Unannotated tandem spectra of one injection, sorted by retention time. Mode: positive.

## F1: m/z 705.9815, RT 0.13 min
# M/Z, height
582.0109, 5
602.0268, 22
622.0367, 5
644.0107, 100
645.0121, 23
685.9658, 6
705.9781, 29

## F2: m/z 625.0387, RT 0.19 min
# M/Z, height
393.9710, 2
475.9936, 2
477.9895, 4
540.0062, 12
558.0166, 3
622.0289, 100
623.0320, 17

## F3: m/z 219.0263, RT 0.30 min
# M/Z, height
84.0446, 21
85.0297, 7
98.9753, 13
116.9880, 12
119.0357, 19
130.0487, 19
136.0620, 10
146.9977, 7
148.0613, 100
149.0611, 8

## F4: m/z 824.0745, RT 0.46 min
# M/Z, height
203.0524, 100
204.0564, 8
205.0683, 12
644.0105, 38
645.0150, 4

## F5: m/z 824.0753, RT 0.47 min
# M/Z, height
201.0736, 2
203.0527, 100
204.0563, 7
205.0672, 11
644.0102, 28
645.0120, 6

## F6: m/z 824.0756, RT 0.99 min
# M/Z, height
203.0526, 100
204.0569, 5
205.0670, 11
644.0110, 33
645.0106, 6

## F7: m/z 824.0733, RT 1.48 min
# M/Z, height
135.0034, 5
203.0513, 100
204.0563, 23
205.0678, 7
644.0110, 51
645.0122, 9

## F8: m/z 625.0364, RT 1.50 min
# M/Z, height
393.9711, 3
475.9917, 2
477.9891, 4
540.0058, 11
558.0173, 3
622.0286, 100
623.0314, 17

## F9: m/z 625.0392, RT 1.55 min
# M/Z, height
393.9706, 2
455.9881, 2
475.9932, 2
477.9897, 4
540.0059, 11
558.0167, 3
622.0290, 100
623.0317, 17

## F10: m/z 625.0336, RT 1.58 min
# M/Z, height
393.9719, 3
475.9939, 2
477.9901, 4
540.0066, 12
558.0167, 4
622.0290, 100
623.0317, 18

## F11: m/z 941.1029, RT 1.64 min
# M/Z, height
320.0793, 100
321.0791, 11
322.0782, 9
622.0214, 5
644.0120, 38
645.0116, 10

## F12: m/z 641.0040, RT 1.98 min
# M/Z, height
135.0022, 30
602.0159, 100

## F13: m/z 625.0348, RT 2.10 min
# M/Z, height
393.9715, 3
455.9877, 2
475.9952, 2
477.9888, 5
540.0065, 12
558.0174, 4
622.0291, 100
623.0316, 17

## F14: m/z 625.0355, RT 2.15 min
# M/Z, height
393.9700, 2
455.9873, 2
475.9940, 2
477.9900, 4
540.0057, 11
558.0156, 4
622.0286, 100
623.0315, 17

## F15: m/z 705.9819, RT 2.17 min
# M/Z, height
602.0215, 18
603.0307, 5
644.0082, 100
645.0146, 12
705.9818, 45

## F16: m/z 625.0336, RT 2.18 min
# M/Z, height
393.9711, 2
455.9881, 2
475.9937, 2
477.9884, 4
540.0062, 11
558.0154, 3
622.0287, 100
623.0318, 17

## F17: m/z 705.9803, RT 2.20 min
# M/Z, height
582.0181, 6
602.0248, 13
603.0198, 5
644.0096, 100
645.0175, 14
677.9867, 4
685.9719, 6
705.9794, 28

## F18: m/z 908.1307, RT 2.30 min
# M/Z, height
185.0401, 13
287.1109, 100
288.1146, 17
289.1259, 4
644.0126, 8

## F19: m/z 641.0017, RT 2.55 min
# M/Z, height
542.0049, 21
602.0197, 100
622.0407, 20

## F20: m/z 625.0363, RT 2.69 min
# M/Z, height
393.9717, 2
455.9887, 2
475.9938, 3
477.9896, 4
540.0060, 11
558.0164, 3
622.0290, 100
623.0316, 18

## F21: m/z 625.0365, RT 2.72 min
# M/Z, height
393.9705, 3
475.9934, 3
477.9897, 4
540.0063, 11
558.0175, 4
622.0284, 100
623.0317, 17

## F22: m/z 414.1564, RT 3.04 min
# M/Z, height
131.0852, 7
136.0610, 9
162.0422, 7
163.0424, 9
235.1318, 30
275.1252, 100
276.1305, 14
280.1918, 6
355.0799, 9
414.1568, 66

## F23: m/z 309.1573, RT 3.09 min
# M/Z, height
129.0256, 39
151.0387, 22
173.0525, 29
181.0495, 59
225.0753, 78
226.0783, 11
231.0642, 41
260.0681, 21
275.0913, 100
276.0927, 13

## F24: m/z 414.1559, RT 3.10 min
# M/Z, height
147.0836, 7
149.0972, 10
235.1343, 24
236.1360, 5
275.1258, 100
276.1308, 18
280.1898, 6
294.2080, 4
355.0811, 10
414.1531, 44

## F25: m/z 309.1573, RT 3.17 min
# M/Z, height
129.0259, 44
146.0366, 10
151.0387, 29
173.0523, 22
181.0494, 78
225.0757, 82
231.0655, 33
260.0687, 23
275.0912, 100
276.0945, 14

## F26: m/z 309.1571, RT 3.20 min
# M/Z, height
129.0258, 45
151.0389, 32
173.0520, 23
181.0496, 78
225.0756, 82
226.0790, 9
231.0654, 36
260.0691, 19
275.0913, 100
276.0944, 14

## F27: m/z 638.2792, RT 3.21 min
# M/Z, height
135.0060, 4
221.0808, 100
222.0851, 18
579.2106, 18
580.1954, 4
602.0161, 10
638.2815, 20

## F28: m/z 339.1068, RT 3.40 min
# M/Z, height
70.0655, 11
116.0699, 4
119.0484, 16
129.1012, 11
147.0444, 100
148.0463, 5

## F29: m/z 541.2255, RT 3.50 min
# M/Z, height
226.1180, 3
541.2249, 100

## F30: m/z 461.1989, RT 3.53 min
# M/Z, height
86.0950, 5
135.0042, 4
179.0511, 4
324.8920, 4
329.1606, 10
391.1240, 5
461.1997, 100

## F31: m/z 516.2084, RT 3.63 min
# M/Z, height
135.0437, 22
148.0611, 48
149.0656, 5
160.0603, 3
185.0826, 2
202.1092, 15
203.1125, 3
220.1190, 38
221.1225, 5
516.2073, 100

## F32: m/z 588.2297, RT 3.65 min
# M/Z, height
148.0638, 19
207.0679, 21
220.1202, 36
382.1741, 46
383.1779, 11
479.0970, 12
551.1160, 18
569.1242, 49
570.1298, 23
588.2289, 100

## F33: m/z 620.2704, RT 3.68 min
# M/Z, height
331.9545, 11
393.9715, 21
413.9757, 12
415.9728, 11
455.9879, 17
475.9941, 19
477.9897, 38
540.0062, 100
541.0084, 13
558.0167, 31

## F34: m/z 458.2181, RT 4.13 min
# M/Z, height
277.0874, 10
307.1005, 7
309.1147, 9
337.1090, 10
369.1365, 32
381.1343, 100
382.1371, 25
383.1363, 7
399.1451, 36
400.1479, 8

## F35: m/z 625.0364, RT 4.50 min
# M/Z, height
393.9709, 2
455.9881, 2
475.9932, 2
477.9902, 4
540.0059, 11
558.0167, 3
622.0285, 100
623.0317, 17

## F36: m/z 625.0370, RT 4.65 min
# M/Z, height
393.9711, 2
475.9940, 2
477.9896, 4
540.0060, 11
558.0154, 4
622.0286, 100
623.0314, 18

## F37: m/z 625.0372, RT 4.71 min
# M/Z, height
393.9709, 3
475.9935, 3
477.9901, 5
540.0061, 12
558.0162, 4
622.0288, 100
623.0315, 18

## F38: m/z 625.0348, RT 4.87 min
# M/Z, height
393.9702, 3
455.9877, 2
475.9953, 2
477.9892, 4
540.0062, 12
558.0175, 4
622.0287, 100
623.0319, 18

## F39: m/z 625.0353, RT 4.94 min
# M/Z, height
393.9713, 2
455.9872, 2
475.9937, 2
477.9900, 4
540.0056, 12
558.0165, 4
622.0287, 100
623.0317, 18

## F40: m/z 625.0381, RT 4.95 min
# M/Z, height
393.9709, 3
455.9873, 3
475.9938, 2
477.9893, 4
540.0055, 11
558.0171, 4
622.0287, 100
623.0319, 17

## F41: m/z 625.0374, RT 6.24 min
# M/Z, height
393.9713, 2
475.9936, 2
477.9888, 4
540.0060, 12
558.0159, 3
622.0287, 100
623.0319, 17

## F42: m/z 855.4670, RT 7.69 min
# M/Z, height
683.3630, 7
693.4446, 5
855.4683, 100

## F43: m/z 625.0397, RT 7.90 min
# M/Z, height
393.9702, 3
455.9867, 2
475.9934, 2
477.9897, 4
540.0058, 11
558.0173, 4
622.0288, 100
623.0322, 18

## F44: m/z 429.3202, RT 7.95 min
# M/Z, height
311.2963, 20
312.2979, 5
429.3163, 100

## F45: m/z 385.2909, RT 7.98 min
# M/Z, height
324.3260, 18
385.2925, 100

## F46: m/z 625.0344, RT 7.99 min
# M/Z, height
393.9712, 3
455.9876, 2
475.9939, 3
477.9888, 4
540.0056, 12
558.0178, 3
622.0286, 100
623.0314, 17

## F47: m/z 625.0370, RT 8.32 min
# M/Z, height
393.9715, 2
455.9894, 2
475.9943, 2
477.9891, 4
540.0068, 11
558.0179, 3
622.0292, 100
623.0320, 17

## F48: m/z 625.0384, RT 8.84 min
# M/Z, height
393.9705, 3
455.9871, 2
475.9946, 2
477.9898, 4
540.0054, 12
558.0157, 4
622.0287, 100
623.0317, 17

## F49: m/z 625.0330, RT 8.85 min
# M/Z, height
393.9696, 3
455.9865, 2
475.9942, 3
477.9893, 5
540.0059, 13
558.0163, 4
622.0286, 100
623.0320, 17

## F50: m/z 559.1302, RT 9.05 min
# M/Z, height
123.0795, 4
559.1312, 100

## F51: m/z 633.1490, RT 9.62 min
# M/Z, height
123.0804, 2
223.0672, 3
267.0011, 3
285.0060, 3
287.0142, 2
299.0609, 2
355.0728, 4
356.0691, 3
357.0704, 7
633.1516, 100

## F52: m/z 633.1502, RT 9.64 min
# M/Z, height
73.0475, 3
123.0434, 3
158.9647, 3
184.8890, 4
223.0680, 4
225.0627, 3
355.0789, 3
356.0713, 4
357.0677, 4
633.1498, 100

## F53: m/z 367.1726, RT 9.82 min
# M/Z, height
101.0614, 26
179.0633, 26
184.8873, 100
365.1960, 42

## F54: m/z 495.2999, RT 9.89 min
# M/Z, height
80.9488, 4
162.9061, 6
181.0813, 4
184.0710, 7
184.8888, 16
267.1242, 5
346.7844, 4
493.2169, 6
493.3073, 6
495.3002, 100

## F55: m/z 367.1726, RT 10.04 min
# M/Z, height
163.0712, 49
184.8872, 100
237.1096, 79
365.1921, 63

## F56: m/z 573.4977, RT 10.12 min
# M/Z, height
181.0824, 7
184.8885, 5
200.9535, 5
209.0791, 7
284.8133, 6
345.1329, 5
571.3846, 5
571.4671, 14
573.4974, 100

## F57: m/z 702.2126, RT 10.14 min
# M/Z, height
223.0641, 54
225.0400, 21
285.0099, 30
299.0612, 32
341.0155, 24
355.0696, 100
356.0692, 24
359.0298, 38
371.1006, 24
429.0852, 32

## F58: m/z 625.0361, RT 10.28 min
# M/Z, height
393.9709, 2
475.9932, 2
477.9893, 4
540.0062, 11
558.0165, 4
622.0292, 100
623.0318, 18

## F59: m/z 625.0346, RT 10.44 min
# M/Z, height
393.9713, 2
455.9872, 2
475.9941, 2
477.9905, 4
540.0068, 12
558.0161, 4
622.0289, 100
623.0315, 18

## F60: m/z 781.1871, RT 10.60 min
# M/Z, height
223.0624, 2
300.0633, 3
301.0615, 3
355.0729, 6
356.0713, 7
357.0687, 6
360.0321, 2
361.0301, 2
779.5434, 2
781.1884, 100

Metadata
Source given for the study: food metagenome
Acquired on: maXis
Run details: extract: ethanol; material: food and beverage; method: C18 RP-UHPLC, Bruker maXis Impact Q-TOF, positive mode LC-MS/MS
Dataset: Global Foodomics dataset 3500
Tags: food
